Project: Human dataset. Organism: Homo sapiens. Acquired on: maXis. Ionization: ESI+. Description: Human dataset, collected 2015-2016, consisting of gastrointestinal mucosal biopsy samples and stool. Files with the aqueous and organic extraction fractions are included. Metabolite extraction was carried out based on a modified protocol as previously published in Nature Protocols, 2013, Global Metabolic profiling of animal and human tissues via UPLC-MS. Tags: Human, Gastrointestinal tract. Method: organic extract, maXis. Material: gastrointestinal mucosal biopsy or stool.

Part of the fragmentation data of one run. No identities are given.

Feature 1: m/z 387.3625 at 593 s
top: [184.075]
high: [109.102 / 119.086 / 125.001 / 135.119 / 145.015 / 147.118 / 156.994 / 161.136 / 203.179 / 274.257 / 286.145]
mid: [93.070 / 97.072 / 98.959 / 121.965 / 138.138 / 138.896 / 141.977 / 166.061 / 167.145 / 181.054 / 206.065 / 216.937 / 218.065 / 225.090 / 233.223 / 235.042 / 236.106 / 239.254 / 269.012 / 278.009 / 287.137 / 293.150 / 294.121 / 301.010]

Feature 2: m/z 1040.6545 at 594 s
top: [264.265 / 536.496]
high: [252.263 / 506.487 / 518.485 / 519.487 / 537.498 / 538.499]
mid: [109.099 / 144.902 / 149.130 / 184.070 / 232.960 / 247.237 / 264.308 / 265.268 / 272.257 / 273.261 / 282.275 / 283.279 / 410.472 / 490.982 / 507.486 / 520.495 / 521.501 / 535.669 / 536.572 / 607.414 / 698.539 / 699.545 / 860.605 / 861.600 / 1022.658 / 1023.644 / 1024.651]
low: [790.380]

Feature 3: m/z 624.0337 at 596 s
top: [622.028]
mid: [393.970 / 477.987 / 540.004 / 558.015]
low: [245.936 / 287.948 / 289.940 / 309.953 / 311.948 / 331.954 / 351.959 / 373.961 / 395.966 / 413.975 / 415.971 / 455.987 / 457.980 / 475.993 / 541.013 / 624.033]

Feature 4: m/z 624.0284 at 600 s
top: [622.023]
mid: [477.983 / 540.001 / 558.010 / 624.029]
low: [125.989 / 168.001 / 191.958 / 204.972 / 289.941 / 331.949 / 351.957 / 393.966 / 411.974 / 413.973 / 415.969 / 455.983 / 457.976 / 475.988 / 541.005]

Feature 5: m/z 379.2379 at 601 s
top: [184.073]
high: [98.956 / 124.998 / 140.077 / 174.009 / 185.073 / 199.932 / 218.186 / 220.064 / 228.075 / 231.005 / 231.096 / 242.008 / 246.215 / 255.007 / 260.238 / 274.004 / 286.079]
mid: [84.978 / 136.113 / 146.102 / 150.093 / 151.156 / 160.860 / 179.913 / 198.946 / 206.187 / 213.940 / 218.024 / 222.086 / 249.099 / 292.167 / 293.991 / 300.092 / 360.333 / 361.163]

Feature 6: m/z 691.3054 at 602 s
top: [691.305]
high: [184.072]
mid: [119.085 / 124.084 / 146.980 / 151.037 / 175.143 / 211.011 / 260.004 / 279.229 / 284.163 / 285.055 / 291.236 / 293.083 / 300.147 / 306.903 / 312.992 / 343.214 / 364.290 / 370.107 / 370.210 / 380.379 / 386.737 / 393.170 / 394.456 / 410.268 / 424.342 / 429.739 / 473.230 / 490.909 / 575.065 / 595.003 / 611.288 / 614.255 / 614.541 / 677.338]

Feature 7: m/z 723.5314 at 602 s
top: [184.071 / 540.471 / 541.473 / 664.461 / 665.463]
high: [146.981 / 185.075 / 542.473 / 723.535]
mid: [91.056 / 94.099 / 208.971 / 257.191 / 265.242 / 280.271 / 286.270 / 300.280 / 302.141 / 304.294 / 311.256 / 314.274 / 317.004 / 335.390 / 370.237 / 379.248 / 394.851 / 447.679 / 482.358 / 518.495 / 522.479 / 544.467 / 585.812 / 597.508 / 619.492 / 663.442 / 666.484]

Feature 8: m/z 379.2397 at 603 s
top: [184.072]
high: [125.002 / 206.048 / 206.191 / 207.059 / 222.964 / 236.042 / 260.237 / 270.013]
mid: [102.093 / 148.987 / 156.999 / 165.011 / 166.062 / 167.011 / 169.019 / 191.049 / 196.035 / 201.936 / 205.919 / 212.054 / 218.194 / 226.909 / 243.118 / 246.976 / 250.072 / 256.004 / 260.030 / 263.090 / 265.278 / 269.011 / 280.116 / 282.270 / 318.321 / 370.248 / 377.331]

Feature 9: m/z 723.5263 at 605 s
top: [184.069]
high: [540.466 / 664.457 / 723.526]
mid: [146.979 / 185.074 / 268.256 / 541.469 / 558.503 / 665.453 / 721.566]
low: [125.001 / 186.072 / 217.040 / 252.243 / 252.266 / 268.187 / 278.237 / 280.254 / 282.263 / 286.262 / 317.238 / 370.891 / 402.212 / 462.841 / 505.505 / 517.065 / 518.496 / 522.484 / 529.378 / 539.870 / 543.201 / 639.306 / 643.649 / 664.584 / 666.454]

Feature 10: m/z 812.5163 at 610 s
top: [184.068 / 541.369 / 629.458 / 665.360 / 724.427]
high: [146.977 / 304.079 / 388.173 / 441.228 / 500.290 / 513.249 / 542.367 / 611.447 / 627.488 / 630.460 / 666.361 / 725.431 / 751.421 / 753.442 / 812.511]
mid: [206.049 / 245.014 / 305.036 / 364.093 / 376.107 / 377.106 / 559.297 / 614.347 / 631.450 / 643.420 / 666.463 / 726.441 / 729.370 / 730.369 / 767.368 / 794.498]

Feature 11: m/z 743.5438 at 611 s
top: [560.482 / 684.471 / 743.543]
high: [146.977 / 561.485 / 685.474]
mid: [184.068 / 300.275 / 538.501 / 562.489 / 686.476]
low: [104.104 / 147.982 / 163.147 / 164.982 / 197.151 / 219.045 / 278.237 / 308.298 / 359.245 / 409.166 / 437.138 / 507.620 / 511.043 / 539.511 / 551.150 / 557.992 / 561.323 / 562.600 / 602.284 / 640.594 / 644.232 / 654.799 / 687.487 / 709.915 / 741.408]

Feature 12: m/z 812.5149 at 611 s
top: [184.067 / 541.363 / 629.456 / 724.429 / 725.433]
high: [146.978 / 304.087 / 376.102 / 388.172 / 389.244 / 398.245 / 513.246 / 521.246 / 542.369 / 612.446 / 630.456 / 665.356 / 666.361 / 727.382 / 746.378 / 747.377 / 753.442 / 812.514]
mid: [185.072 / 206.048 / 318.106 / 363.094 / 389.274 / 441.220 / 500.279 / 500.291 / 501.293 / 611.442 / 627.436 / 735.437 / 748.375]

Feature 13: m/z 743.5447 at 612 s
top: [560.484 / 684.472]
high: [146.978 / 561.487 / 685.475 / 743.544]
mid: [184.069 / 300.277 / 538.504 / 562.492 / 686.474]
low: [131.831 / 178.112 / 185.122 / 212.041 / 261.174 / 265.279 / 281.103 / 301.289 / 318.046 / 335.245 / 364.271 / 423.736 / 452.942 / 465.255 / 465.328 / 516.292 / 538.646 / 539.498 / 543.964 / 545.277 / 558.741 / 560.553 / 563.527 / 685.556 / 741.341]

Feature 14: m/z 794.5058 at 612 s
top: [184.068 / 611.446]
high: [146.980 / 612.448 / 613.458 / 735.436 / 736.439 / 737.446 / 794.504]
mid: [185.072 / 186.075 / 305.970 / 614.457 / 757.524 / 780.546]
low: [161.092 / 178.085 / 222.087 / 233.214 / 239.091 / 274.082 / 277.204 / 334.910 / 380.265 / 472.892 / 479.179 / 479.207 / 489.192 / 525.442 / 590.456 / 609.374 / 615.479 / 616.487 / 659.273 / 680.147 / 738.454]

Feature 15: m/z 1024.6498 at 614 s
top: [264.261 / 520.495]
high: [265.266 / 282.271 / 502.482 / 521.499]
mid: [104.104 / 123.114 / 158.968 / 252.259 / 406.342 / 437.086 / 490.489 / 491.488 / 503.485 / 517.799 / 522.510 / 578.293 / 682.544 / 743.543 / 844.595 / 1006.638 / 1007.641 / 1008.647]
low: [93.069 / 127.033 / 163.055 / 168.092 / 184.064 / 231.818 / 256.251 / 283.274 / 477.543 / 607.304 / 683.544 / 774.110]

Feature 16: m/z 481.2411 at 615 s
top: [481.238]
mid: [105.070 / 126.968 / 136.078 / 139.008 / 153.068 / 155.111 / 159.115 / 195.073 / 216.061 / 233.215 / 235.043 / 237.016 / 237.108 / 251.104 / 255.142 / 258.970 / 260.973 / 287.031 / 287.193 / 292.098 / 293.094 / 296.001 / 296.073 / 330.020 / 337.171 / 339.292 / 345.231 / 357.203 / 417.372 / 425.296 / 426.177 / 426.407 / 435.141 / 445.346 / 478.315]

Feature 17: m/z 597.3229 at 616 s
top: [597.324]
high: [184.068]
mid: [95.087 / 122.053 / 139.029 / 140.069 / 165.123 / 178.011 / 184.047 / 193.117 / 207.116 / 212.100 / 215.075 / 218.161 / 224.915 / 239.031 / 293.142 / 305.247 / 309.115 / 319.869 / 323.881 / 324.260 / 335.251 / 357.417 / 403.935 / 429.240 / 455.339 / 469.205 / 478.335 / 483.266 / 497.276 / 497.412 / 500.089 / 508.557 / 521.917 / 595.354]

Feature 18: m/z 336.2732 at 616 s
top: [184.071 / 250.248]
high: [148.088 / 236.227 / 264.267]
mid: [98.985 / 105.076 / 110.104 / 125.000 / 126.002 / 135.115 / 147.073 / 147.114 / 154.985 / 159.115 / 163.013 / 166.057 / 184.979 / 185.072 / 211.869 / 218.864 / 220.018 / 239.129 / 245.111 / 251.252 / 254.837 / 255.119 / 256.259 / 265.262 / 273.117 / 275.059 / 278.126 / 279.122 / 292.846 / 296.139 / 321.225]

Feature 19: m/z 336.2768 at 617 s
top: [184.073]
high: [125.000 / 250.252 / 251.251 / 264.266]
mid: [80.874 / 97.105 / 109.101 / 121.096 / 148.087 / 149.022 / 151.011 / 151.045 / 159.122 / 167.067 / 176.191 / 188.111 / 195.097 / 223.130 / 236.227 / 237.129 / 237.218 / 238.116 / 242.132 / 256.254 / 257.261 / 265.270 / 266.819 / 272.841 / 273.094 / 275.161 / 288.886 / 296.151 / 301.287 / 330.067 / 334.193]

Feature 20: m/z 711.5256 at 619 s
top: [146.979 / 528.466 / 652.456]
high: [184.070 / 204.085 / 279.262 / 365.298 / 488.475 / 506.480 / 526.437 / 529.470 / 530.458 / 653.460 / 711.522]
mid: [109.028 / 149.010 / 166.094 / 182.062 / 191.174 / 202.040 / 211.202 / 237.235 / 262.254 / 307.110 / 320.252 / 364.249 / 413.250 / 481.390 / 523.422 / 528.113 / 528.549 / 529.532 / 529.575 / 540.143 / 642.525 / 708.584]

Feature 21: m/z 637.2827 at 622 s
top: [165.018 / 353.155 / 581.228 / 637.282]
high: [138.041 / 147.106 / 184.055 / 229.076 / 241.044 / 297.097 / 336.988 / 354.161 / 365.161 / 525.130 / 525.170 / 582.227]
mid: [143.076 / 144.053 / 169.986 / 187.999 / 204.073 / 211.991 / 212.032 / 252.246 / 270.946 / 297.022 / 323.223 / 354.035 / 354.216 / 369.195 / 421.203 / 449.104 / 543.080 / 567.500 / 582.312 / 583.228]

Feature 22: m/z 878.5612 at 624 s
top: [264.251 / 536.465]
high: [184.061 / 252.252 / 265.254 / 506.458 / 518.456 / 519.461 / 537.468]
mid: [123.109 / 145.043 / 247.225 / 253.255 / 272.240 / 282.258 / 283.267 / 425.182 / 507.460 / 520.472 / 860.554 / 861.554]
low: [45.964 / 109.100 / 135.108 / 147.956 / 185.063 / 263.838 / 264.300 / 265.188 / 266.255 / 282.995 / 341.100 / 475.207 / 521.474 / 538.471 / 689.597]

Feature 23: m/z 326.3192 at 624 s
top: [326.318]
high: [95.078 / 116.965 / 215.877 / 256.245]
mid: [105.064 / 111.075 / 115.956 / 120.946 / 133.061 / 135.119 / 151.057 / 153.080 / 159.126 / 163.141 / 173.163 / 185.123 / 188.993 / 195.081 / 199.058 / 202.856 / 210.874 / 224.856 / 229.849 / 236.875 / 238.137 / 238.235 / 238.864 / 241.071 / 243.866 / 246.175 / 253.113 / 256.298 / 261.889 / 263.030 / 286.877]

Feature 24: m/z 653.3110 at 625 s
top: [653.312]
mid: [161.033 / 225.061 / 227.072 / 255.068 / 274.966 / 281.115 / 283.137 / 337.178 / 353.177 / 367.188 / 447.162 / 597.254 / 598.256]
low: [102.070 / 124.120 / 165.106 / 175.009 / 184.066 / 241.048 / 311.125 / 312.131 / 320.252 / 340.841 / 355.236 / 360.780 / 368.194 / 389.248 / 445.507 / 448.153 / 457.141 / 530.082 / 554.137 / 621.283 / 638.304 / 646.829]

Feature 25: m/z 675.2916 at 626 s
top: [184.067 / 675.292]
mid: [124.995 / 185.071 / 619.232 / 643.266]
low: [121.098 / 129.011 / 129.965 / 131.085 / 168.028 / 172.020 / 178.227 / 217.030 / 225.062 / 255.050 / 255.104 / 265.105 / 279.112 / 311.134 / 313.234 / 320.722 / 367.191 / 368.210 / 370.165 / 389.175 / 405.100 / 425.695 / 451.223 / 460.782 / 478.320 / 535.418 / 585.310 / 589.077 / 619.328 / 630.433]

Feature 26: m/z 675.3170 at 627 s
top: [184.074 / 675.321]
mid: [125.008 / 125.099 / 137.095 / 152.064 / 161.092 / 173.010 / 177.108 / 184.018 / 185.078 / 199.150 / 213.152 / 217.161 / 245.117 / 276.998 / 311.163 / 341.295 / 353.199 / 357.024 / 367.195 / 445.101 / 455.765 / 478.247 / 489.009 / 503.316 / 506.012 / 532.829 / 536.662 / 599.196 / 599.639 / 614.207 / 644.289 / 655.378 / 673.290 / 673.357]

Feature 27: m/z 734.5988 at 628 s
top: [282.288 / 554.531]
high: [264.276 / 283.291 / 300.298 / 536.520 / 555.534 / 572.542 / 573.544]
mid: [252.276 / 265.262 / 270.288 / 272.266 / 301.302 / 314.277 / 318.307 / 518.509 / 537.522 / 556.539]
low: [121.107 / 135.121 / 184.077 / 217.164 / 247.251 / 254.252 / 266.263 / 271.291 / 273.272 / 274.271 / 324.301 / 335.266 / 344.289 / 507.513 / 508.510 / 519.505 / 574.548]

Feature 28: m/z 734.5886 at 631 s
top: [282.283 / 554.522]
high: [264.272 / 300.294 / 536.511 / 555.526 / 572.533 / 573.535]
mid: [184.075 / 252.273 / 265.258 / 272.262 / 283.287 / 301.295 / 314.272 / 318.306 / 537.515 / 556.528]
low: [121.104 / 135.118 / 247.246 / 253.273 / 254.253 / 266.260 / 270.283 / 273.265 / 310.280 / 319.310 / 344.283 / 506.502 / 518.500 / 519.503 / 538.521 / 555.595 / 557.527 / 574.539]

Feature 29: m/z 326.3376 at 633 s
top: [326.337]
high: [284.292]
mid: [102.091 / 109.101 / 115.960 / 117.961 / 120.966 / 123.080 / 145.106 / 156.989 / 159.150 / 161.135 / 166.154 / 176.876 / 178.160 / 180.861 / 184.884 / 186.187 / 203.065 / 210.893 / 215.884 / 218.103 / 220.880 / 222.863 / 223.122 / 227.016 / 233.896 / 235.894 / 238.874 / 253.120 / 253.899 / 264.261 / 272.178 / 302.991 / 324.185 / 324.320]

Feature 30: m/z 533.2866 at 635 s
top: [533.285]
mid: [63.957 / 109.102 / 116.973 / 123.039 / 123.112 / 169.045 / 190.895 / 195.092 / 197.002 / 220.068 / 237.105 / 253.263 / 265.909 / 267.955 / 279.188 / 297.929 / 299.049 / 315.140 / 342.264 / 361.162 / 363.731 / 372.752 / 377.098 / 392.243 / 410.440 / 411.697 / 429.676 / 436.198 / 445.316 / 445.727 / 446.239 / 477.405 / 500.252 / 529.215 / 531.343]

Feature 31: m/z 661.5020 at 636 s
top: [264.258 / 502.480 / 520.487]
high: [184.066 / 265.262 / 280.252 / 503.480 / 521.494 / 659.256]
mid: [49.990 / 95.082 / 119.083 / 141.157 / 195.184 / 205.181 / 211.048 / 219.087 / 231.008 / 247.230 / 249.961 / 258.963 / 266.273 / 282.282 / 284.802 / 291.215 / 364.155 / 385.031 / 385.952 / 462.738 / 504.489 / 522.504 / 532.422 / 570.236 / 576.289 / 600.448 / 659.477]

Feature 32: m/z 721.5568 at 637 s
top: [184.067]
mid: [124.997 / 185.068 / 719.542]
low: [104.061 / 104.108 / 109.099 / 131.044 / 138.048 / 181.785 / 183.873 / 188.148 / 221.125 / 235.156 / 238.979 / 263.228 / 267.031 / 292.971 / 297.054 / 312.267 / 315.221 / 327.147 / 329.241 / 339.275 / 422.919 / 427.283 / 451.100 / 482.236 / 484.224 / 501.780 / 520.492 / 536.406 / 541.524 / 575.326 / 617.474 / 658.487]

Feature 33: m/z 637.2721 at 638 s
top: [637.272]
high: [449.124]
mid: [184.065 / 239.036 / 581.215 / 582.215]
low: [90.948 / 138.049 / 147.111 / 148.116 / 159.070 / 161.129 / 181.024 / 215.130 / 225.103 / 227.035 / 241.048 / 251.157 / 270.136 / 271.191 / 295.141 / 337.006 / 341.831 / 351.163 / 353.174 / 362.278 / 369.165 / 434.100 / 439.684 / 450.131 / 477.574 / 496.410 / 511.625 / 526.145 / 539.520 / 548.514]

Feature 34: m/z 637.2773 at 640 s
top: [637.278]
high: [449.131 / 581.217]
mid: [184.068 / 271.196 / 369.165 / 450.131 / 582.219]
low: [98.980 / 117.066 / 121.098 / 147.110 / 148.115 / 159.115 / 163.013 / 175.009 / 189.154 / 215.136 / 227.035 / 239.165 / 243.876 / 245.212 / 257.047 / 275.707 / 289.131 / 295.100 / 299.122 / 307.085 / 317.924 / 321.033 / 341.265 / 351.156 / 453.702 / 496.424 / 525.157 / 583.249]

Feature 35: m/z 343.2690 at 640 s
top: [184.065 / 264.256]
high: [109.097 / 124.997]
mid: [95.082 / 96.085 / 98.978 / 132.991 / 140.977 / 152.936 / 154.980 / 162.896 / 166.060 / 175.143 / 183.918 / 184.805 / 185.067 / 187.072 / 188.878 / 194.176 / 212.134 / 213.033 / 250.240 / 251.247 / 253.078 / 256.251 / 257.253 / 265.259 / 266.273 / 267.264 / 268.106 / 269.178 / 276.106 / 289.127 / 323.095 / 341.162]

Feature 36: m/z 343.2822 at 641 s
top: [184.071]
high: [124.999 / 264.266]
mid: [98.983 / 185.074 / 256.257 / 265.267 / 266.272]
low: [57.907 / 94.070 / 100.991 / 110.096 / 116.106 / 116.994 / 121.102 / 123.076 / 126.009 / 132.069 / 135.121 / 163.147 / 184.985 / 188.012 / 206.062 / 208.197 / 221.223 / 229.070 / 236.237 / 240.229 / 248.296 / 250.250 / 263.242 / 263.294 / 265.022 / 279.053 / 284.119 / 301.081]

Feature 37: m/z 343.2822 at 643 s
top: [184.071 / 264.265]
high: [124.999 / 265.269]
mid: [166.061 / 185.074]
low: [52.974 / 86.099 / 87.001 / 91.052 / 95.084 / 96.078 / 97.855 / 98.983 / 99.000 / 104.104 / 109.896 / 110.098 / 122.097 / 123.869 / 130.933 / 135.124 / 135.143 / 148.022 / 149.132 / 157.148 / 184.210 / 186.077 / 211.221 / 219.214 / 225.096 / 236.234 / 256.261 / 257.265 / 266.279 / 267.081]

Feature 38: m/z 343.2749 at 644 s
top: [184.067 / 264.259]
high: [124.998]
mid: [98.981 / 185.071 / 256.253 / 265.262]
low: [52.960 / 52.981 / 77.044 / 93.072 / 96.080 / 104.105 / 107.086 / 109.087 / 121.096 / 125.999 / 135.113 / 139.111 / 141.186 / 146.957 / 166.055 / 176.801 / 183.883 / 186.071 / 190.902 / 191.174 / 196.200 / 198.216 / 199.129 / 214.855 / 218.827 / 236.229 / 257.256 / 265.120 / 266.267]

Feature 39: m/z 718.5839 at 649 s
top: [184.074 / 538.520]
high: [264.271 / 282.280 / 300.291 / 318.301 / 539.522 / 556.531]
mid: [185.078 / 186.076 / 252.268 / 256.264 / 265.251 / 270.279 / 283.283 / 301.295 / 319.305 / 502.494 / 520.509 / 521.518 / 540.526 / 542.493 / 543.492 / 544.500 / 557.532 / 558.543 / 666.484 / 667.487]
low: [146.981 / 205.199 / 320.309 / 322.893 / 522.522 / 538.595 / 668.489 / 716.528]

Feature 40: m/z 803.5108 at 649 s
top: [184.074 / 284.000]
high: [146.983 / 185.076 / 265.991 / 266.997 / 285.001 / 304.092 / 502.499 / 520.515 / 521.265]
mid: [102.093 / 268.001 / 282.008 / 290.031 / 292.002 / 318.108 / 329.114 / 376.118 / 377.126 / 390.124 / 441.236 / 460.202 / 470.181 / 488.192 / 489.361 / 490.363 / 500.311 / 505.352 / 547.261 / 558.427 / 613.347 / 643.419 / 672.423 / 768.495 / 800.568]
